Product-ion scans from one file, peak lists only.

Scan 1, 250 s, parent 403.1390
major: 314.1158 326.1153 373.1286
moderate: 299.0917 311.0906 329.1375 358.1060 385.1295
minor: 99.0301 216.1998 216.2256 269.0833 301.3354 309.3739 341.1388

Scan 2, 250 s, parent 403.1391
major: 269.0811 299.0914 311.0921 314.1160
moderate: 326.1163
minor: 59.0715 149.9108 281.0818 283.0943 298.8429 329.1383 358.1039 370.1054 373.1296

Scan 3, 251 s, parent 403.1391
major: 121.0279 215.9122 269.0812 283.0975 299.0928
moderate: 147.0439 255.1006 271.0974 311.0916
minor: 57.0497 152.0523 212.0486 238.0633 253.0853 254.0576 281.0808

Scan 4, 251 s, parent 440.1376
major: 73.9819
moderate: 133.1783 358.2273 385.7680

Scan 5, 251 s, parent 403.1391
major: 314.1156 326.1154 373.1286
moderate: 216.2191 311.0929 329.1416 358.1051 385.1279
minor: 94.0924 216.1946 299.0898 304.2881 370.1045

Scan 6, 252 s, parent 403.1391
major: 269.0818 299.0927 311.0923 314.1155
moderate: 215.9187 283.0981 326.1154
minor: 119.0375 232.8064 281.0785 329.1402 332.3824 340.8021 358.1051

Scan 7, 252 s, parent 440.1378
major: 73.9817 223.1162 249.0942
moderate: 57.8970 138.8522 189.1269

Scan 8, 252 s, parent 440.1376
major: 223.1160 293.0863
moderate: 76.8943 85.0445 189.1281 261.1133

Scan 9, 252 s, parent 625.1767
major: 216.2173 216.2416
moderate: 55.9844 73.0897 88.0852 89.8887 229.0952 304.2851 417.2460

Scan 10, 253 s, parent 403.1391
major: 314.1158 326.1154 373.1285
moderate: 216.2017 299.0920 311.0923 329.1377 358.1058 385.1286
minor: 260.9283 269.0818 298.1206 325.1059 370.1036 373.1795

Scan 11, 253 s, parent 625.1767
major: 215.9191
moderate: 51.9787 427.7298 469.6650 592.5353

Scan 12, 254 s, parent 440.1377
major: 223.1151
moderate: 189.1262 249.0943 261.1121 293.0865 373.0520
minor: 73.9820 87.9194
